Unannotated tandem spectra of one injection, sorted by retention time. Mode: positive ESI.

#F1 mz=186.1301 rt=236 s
mz,intensity
97.0485,4
99.0634,5
127.0924,5
128.1068,3
143.9949,5
145.1067,18
163.1152,100
164.1165,6
166.0758,4
180.1110,4
181.1276,28
182.1323,10
186.1326,65

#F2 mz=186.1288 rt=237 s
mz,intensity
79.0216,3
127.0919,4
129.0972,3
145.1022,4
163.1152,100
164.1166,5
181.1254,30
186.1308,59

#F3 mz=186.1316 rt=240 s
mz,intensity
75.0234,4
77.0045,6
79.0207,5
95.0147,5
107.0524,12
127.0991,6
145.1052,11
162.9785,4
163.1157,95
164.1204,15
180.9828,4
181.1254,54
182.1298,19
186.1315,100

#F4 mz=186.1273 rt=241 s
mz,intensity
107.0555,5
126.0581,5
127.0922,10
131.9826,7
145.1044,21
163.1149,100
163.1626,4
164.1222,13
181.1266,60
182.1183,7

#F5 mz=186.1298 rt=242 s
mz,intensity
93.0363,5
97.0474,5
108.0480,4
121.0678,6
127.0974,4
145.1059,8
145.9335,6
151.1468,5
163.1146,100
164.1227,6
181.1257,31
181.9504,9
182.1374,4
186.1310,89

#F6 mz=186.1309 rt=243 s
mz,intensity
85.9643,3
93.0338,5
127.0899,5
139.0797,3
145.1037,17
146.9594,4
153.9547,4
163.1154,100
164.1211,11
181.1265,17
182.1131,4
186.1313,71

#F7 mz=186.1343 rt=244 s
mz,intensity
85.0470,4
99.0633,4
101.0422,5
120.0484,4
127.0946,4
135.0860,3
145.1011,4
148.0818,5
161.0947,3
163.1141,100
164.1195,11
177.0194,4
181.1265,22

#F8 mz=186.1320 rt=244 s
mz,intensity
95.0222,5
107.0535,6
127.0945,9
128.0870,4
145.1032,8
161.9774,5
163.1150,94
164.1150,21
177.0129,4
181.0861,4
181.1257,50
181.9535,6
182.1303,4
186.1310,100

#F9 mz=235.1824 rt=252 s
mz,intensity
86.0963,14
87.1011,8
118.0766,2
137.1103,2
227.0608,2
235.1793,100

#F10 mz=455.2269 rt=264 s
mz,intensity
107.0827,8
190.0909,8
193.0266,9
211.0956,13
247.1099,9
267.1198,8
273.0606,7
286.1202,6
299.1494,9
322.1685,6
327.1018,6
335.2247,6
379.1642,7
455.2303,100

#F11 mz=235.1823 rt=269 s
mz,intensity
86.0969,24
158.0988,6
176.9742,3
213.9179,3
235.1829,100

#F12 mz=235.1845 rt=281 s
mz,intensity
86.0977,35
87.1006,9
111.0422,6
168.9483,4
209.9712,5
217.1079,5
235.1823,100

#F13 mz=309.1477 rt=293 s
mz,intensity
137.0614,69
147.0763,46
162.0714,49
163.0367,51
163.0725,60
175.1033,34
187.0757,27
207.0743,38
234.0679,47
235.0668,37
235.0820,48
248.1185,51
255.1000,100

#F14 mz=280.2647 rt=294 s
mz,intensity
189.1214,7
213.0004,5
248.2354,7
250.2571,17
262.1851,5
263.2376,9
280.2657,100

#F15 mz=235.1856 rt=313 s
mz,intensity
86.0978,100
167.5651,61

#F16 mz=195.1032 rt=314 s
mz,intensity
95.0504,11
130.0522,12
136.1107,11
167.0755,49
168.0718,22
195.1008,100

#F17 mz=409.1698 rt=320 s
mz,intensity
177.0617,63
189.1680,89
223.1729,74
253.0222,69
293.1344,52
331.1356,96
345.1324,83
353.0922,59
366.1399,100
389.0481,72
399.0929,63

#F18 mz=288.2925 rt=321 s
mz,intensity
99.0462,21
119.0844,13
164.0917,17
186.1308,14
240.2667,6
243.0420,17
255.0095,14
265.0399,10
265.2124,13
266.8088,5
270.2814,44
271.2810,16
272.1595,7
288.2896,100

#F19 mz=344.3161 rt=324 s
mz,intensity
123.1137,9
125.0585,6
126.0949,6
242.2468,9
243.2530,10
276.2640,11
278.2803,30
288.2657,13
297.0682,5
308.2977,100
309.2952,10
326.3055,41
327.3075,15
344.3124,51

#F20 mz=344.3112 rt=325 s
mz,intensity
95.0853,7
97.0658,4
132.0813,4
190.9612,4
226.2204,4
263.2743,8
278.2845,8
291.2700,5
306.2710,6
308.2942,100
309.2939,6
326.3059,23
327.3086,9
341.1203,4

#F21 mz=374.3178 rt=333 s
mz,intensity
255.2335,100
256.2340,14

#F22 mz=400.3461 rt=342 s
mz,intensity
122.1011,4
136.0080,5
144.0349,6
187.1472,5
199.0726,4
255.2332,6
281.2464,66
282.2518,27
296.2943,11
317.2187,6
357.1048,5
359.2125,4
383.2786,3
400.3436,100

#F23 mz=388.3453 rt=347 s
mz,intensity
105.0697,5
193.0803,4
237.0899,4
269.2500,90
269.9184,3
270.2494,6
271.2469,4
385.1624,3
388.3396,100

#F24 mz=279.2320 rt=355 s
mz,intensity
81.0684,11
95.0848,20
109.0663,8
119.0834,6
135.1226,12
137.1300,9
138.1330,14
145.1059,11
166.0866,10
195.1390,10
201.0494,10
233.1275,8
261.2179,7
279.2348,100

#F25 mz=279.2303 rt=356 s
mz,intensity
97.1035,13
107.0900,15
123.1144,14
137.1302,13
153.0882,20
183.1430,20
191.1436,11
222.1393,17
238.9719,16
244.0361,15
244.1478,13
252.1175,12
263.2112,18
279.2343,100

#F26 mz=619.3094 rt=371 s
mz,intensity
245.9386,9
287.9454,10
289.9438,9
291.9394,8
311.9529,7
353.9433,6
393.9756,11
457.9908,7
475.9895,24
478.0022,6
499.3585,12
539.9984,15
558.0195,7
619.3077,100

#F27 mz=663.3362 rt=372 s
mz,intensity
89.0703,5
127.1081,6
133.0846,12
177.1068,9
237.0658,5
283.1046,7
309.2780,8
366.2644,5
427.2846,7
430.2669,5
463.0848,6
543.3902,13
583.4301,6
663.3380,100

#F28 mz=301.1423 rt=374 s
mz,intensity
120.9640,6
165.1620,10
221.0069,11
237.1887,8
256.9370,8
262.0541,14
299.1798,4
299.2120,11
301.1437,100

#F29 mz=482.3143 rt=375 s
mz,intensity
85.1169,4
168.0345,3
177.1113,6
199.2026,3
244.0827,6
282.1581,3
283.2633,95
284.2668,20
285.1793,3
371.2227,4
482.3152,100

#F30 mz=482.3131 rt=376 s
mz,intensity
199.1285,7
207.0544,4
225.0594,6
233.1539,4
283.1737,5
283.2607,100
284.2665,24
284.2881,13
347.2169,4
402.3360,4
414.1978,5
437.2373,5
462.8109,5
482.3111,93

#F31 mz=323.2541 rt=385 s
mz,intensity
110.1057,5
140.9653,7
153.1338,5
223.2372,4
279.1491,5
283.2677,6
323.2553,100

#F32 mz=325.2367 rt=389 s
mz,intensity
186.2181,20
247.2388,8
268.1665,8
287.1240,10
307.2060,8
309.1201,6
309.2811,7
323.1213,11
323.2610,20
325.2396,100

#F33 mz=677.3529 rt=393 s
mz,intensity
101.0575,3
107.0875,4
135.0916,3
172.1266,3
193.1186,3
291.2154,3
441.3500,3
471.3478,4
488.3584,3
521.3181,3
557.4029,18
558.4298,5
675.3976,7
677.3491,100

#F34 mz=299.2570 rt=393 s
mz,intensity
123.1138,4
125.1293,9
157.1172,13
170.1248,16
175.1406,12
181.1580,9
211.1671,18
236.0775,8
241.2063,9
257.2460,20
280.2317,9
299.2609,100

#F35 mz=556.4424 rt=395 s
mz,intensity
113.0631,12
133.0863,18
178.1258,13
233.0977,11
233.1891,12
257.1874,14
345.2144,12
459.0107,12
511.3312,12
539.4113,33
540.4387,11
553.3658,14
554.3119,11
556.4343,100

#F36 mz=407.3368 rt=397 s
mz,intensity
89.0669,22
101.0587,13
133.0839,13
177.1164,42
239.1461,23
257.2462,20
267.1603,18
282.2791,11
302.2758,18
319.2816,12
325.2693,100
326.2941,19
405.2188,12
407.3405,76

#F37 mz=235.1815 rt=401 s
mz,intensity
86.0943,13
125.0937,5
152.9800,4
235.1836,100

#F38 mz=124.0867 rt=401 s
mz,intensity
123.0862,11
124.0344,14
124.0885,100
124.1878,5

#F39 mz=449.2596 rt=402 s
mz,intensity
89.0603,4
177.1116,4
187.0957,8
213.1048,5
340.7155,6
351.2089,5
353.3171,4
369.2964,100
370.3060,12
438.2406,4
449.2563,15

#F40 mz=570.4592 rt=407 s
mz,intensity
117.0870,7
133.0870,15
159.1184,7
177.1182,16
220.1341,8
221.1365,8
257.2454,7
281.1822,7
371.2240,56
372.2318,11
373.2405,7
395.2380,7
553.4276,16
570.4647,100

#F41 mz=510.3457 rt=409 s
mz,intensity
89.0625,11
133.0878,14
143.1034,8
177.1133,15
199.2026,9
212.1771,9
221.1294,12
284.1886,11
311.2931,100
312.2986,17
327.2007,38
431.3857,10
455.3114,9
510.3517,34

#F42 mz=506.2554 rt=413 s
mz,intensity
103.0704,10
105.0711,100
106.0740,16
111.0405,10
129.0565,8
209.1884,11
233.1164,10
249.1149,44
293.0989,8
295.1028,8
369.1675,33
383.1518,8
489.2220,61
490.2332,10

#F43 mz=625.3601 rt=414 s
mz,intensity
121.1063,6
246.9248,6
290.9230,6
331.9525,14
332.9340,6
349.2571,6
374.9692,5
477.9875,6
541.4529,7
545.4032,100
546.4017,13
547.4082,8
622.0280,68
623.0271,40

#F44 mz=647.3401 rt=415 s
mz,intensity
133.0924,3
177.1153,2
197.2271,2
239.0889,3
255.1638,2
265.1044,2
321.2039,2
395.3054,2
469.3676,2
523.3602,3
527.3926,11
567.4502,4
591.1911,2
647.3419,100

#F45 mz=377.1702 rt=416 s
mz,intensity
125.0586,6
145.0262,14
171.1158,9
185.0887,10
195.1245,8
309.9912,7
319.1773,5
333.2979,3
335.1973,6
375.2879,9
377.1726,100

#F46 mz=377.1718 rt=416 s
mz,intensity
89.0550,7
133.0876,6
195.1185,25
245.0193,5
255.1416,7
255.2338,13
271.2643,4
272.2780,5
295.1681,7
305.2028,7
311.2183,4
375.2422,9
375.3339,6
377.1700,100

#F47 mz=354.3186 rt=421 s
mz,intensity
83.0862,26
95.0118,13
111.1151,11
113.0774,18
116.0827,14
117.0729,29
161.1378,13
296.1525,18
313.2948,45
331.3015,99
332.3085,29
333.3064,24
352.3219,12
354.3164,100

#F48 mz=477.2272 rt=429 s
mz,intensity
99.0457,15
111.1184,16
133.0869,12
171.0072,19
216.1796,11
225.0423,10
251.0464,53
279.0612,35
307.1067,48
308.1100,13
363.1714,30
419.2311,45
475.2916,24
477.2288,100

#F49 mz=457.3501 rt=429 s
mz,intensity
91.0591,6
126.0320,7
127.1119,4
128.0511,5
147.1195,4
179.1816,6
193.1018,4
277.2168,5
305.2100,4
312.2972,4
361.3313,9
423.3491,4
455.2333,5
457.3489,100

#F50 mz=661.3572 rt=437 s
mz,intensity
101.0599,1
111.1192,1
221.0785,1
237.0699,1
239.0891,1
265.1024,2
303.1115,1
332.1744,1
469.3484,1
541.4065,9
542.4142,2
581.4038,1
581.4572,2
661.3562,100

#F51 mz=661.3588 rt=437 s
mz,intensity
133.0912,1
177.1143,2
261.1636,1
265.0950,2
331.1741,1
343.3208,1
389.3175,1
449.3266,1
541.4080,7
542.4247,4
559.4139,2
581.4056,4
581.4563,3
661.3556,100

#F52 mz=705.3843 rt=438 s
mz,intensity
239.1299,1
263.0968,1
311.2800,1
369.2824,1
467.2724,1
493.3477,1
541.4163,1
585.4314,10
586.4340,1
603.4428,1
625.4893,2
626.4310,1
703.4404,1
705.3831,100

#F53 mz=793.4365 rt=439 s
mz,intensity
236.1138,3
249.2272,3
287.1404,3
463.2676,3
623.8095,3
665.4170,3
669.4979,3
673.4754,13
674.5016,6
691.4995,3
692.5049,5
693.5081,3
713.5520,5
793.4380,100

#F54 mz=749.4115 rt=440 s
mz,intensity
175.1336,1
239.0831,1
309.1207,1
578.2259,1
629.4604,5
630.4642,2
631.4716,1
647.4585,1
648.4874,2
649.4795,3
650.4775,1
669.5172,4
747.4772,2
749.4102,100

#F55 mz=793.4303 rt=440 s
mz,intensity
117.0907,3
239.0905,3
313.2075,2
349.1699,2
364.2094,2
371.2417,2
389.0819,2
392.3600,2
673.4960,11
674.4926,3
692.4893,2
693.4907,3
713.5594,2
793.4346,100

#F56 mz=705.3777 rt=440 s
mz,intensity
161.1181,3
177.1130,2
179.1058,2
275.0133,2
287.1420,2
387.3541,2
503.3266,2
585.4360,12
586.4359,5
603.4322,2
605.4672,2
625.4896,6
651.5128,2
705.3823,100

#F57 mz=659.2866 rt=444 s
mz,intensity
107.0861,8
117.0876,6
133.0875,6
167.0709,6
243.0181,7
268.1155,6
309.2570,6
357.2372,6
389.2364,7
505.3003,6
609.4189,7
656.5292,9
657.4443,7
659.2850,100

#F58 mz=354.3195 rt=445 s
mz,intensity
99.0633,19
113.0750,9
117.0761,12
131.0842,6
147.0849,7
149.0988,6
155.1091,6
251.2762,7
314.2953,10
331.3045,100
332.3088,31
333.3036,7
349.3248,6
354.3204,93

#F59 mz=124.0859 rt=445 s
mz,intensity
123.0876,7
123.1119,12
124.0379,10
124.0870,100

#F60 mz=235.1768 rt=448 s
mz,intensity
86.0964,20
235.1793,100

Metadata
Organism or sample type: Homo sapiens
Instrument: maXis
Preparation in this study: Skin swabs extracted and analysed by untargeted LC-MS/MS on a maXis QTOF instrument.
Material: skin swab
Clinical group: healthy
Dataset: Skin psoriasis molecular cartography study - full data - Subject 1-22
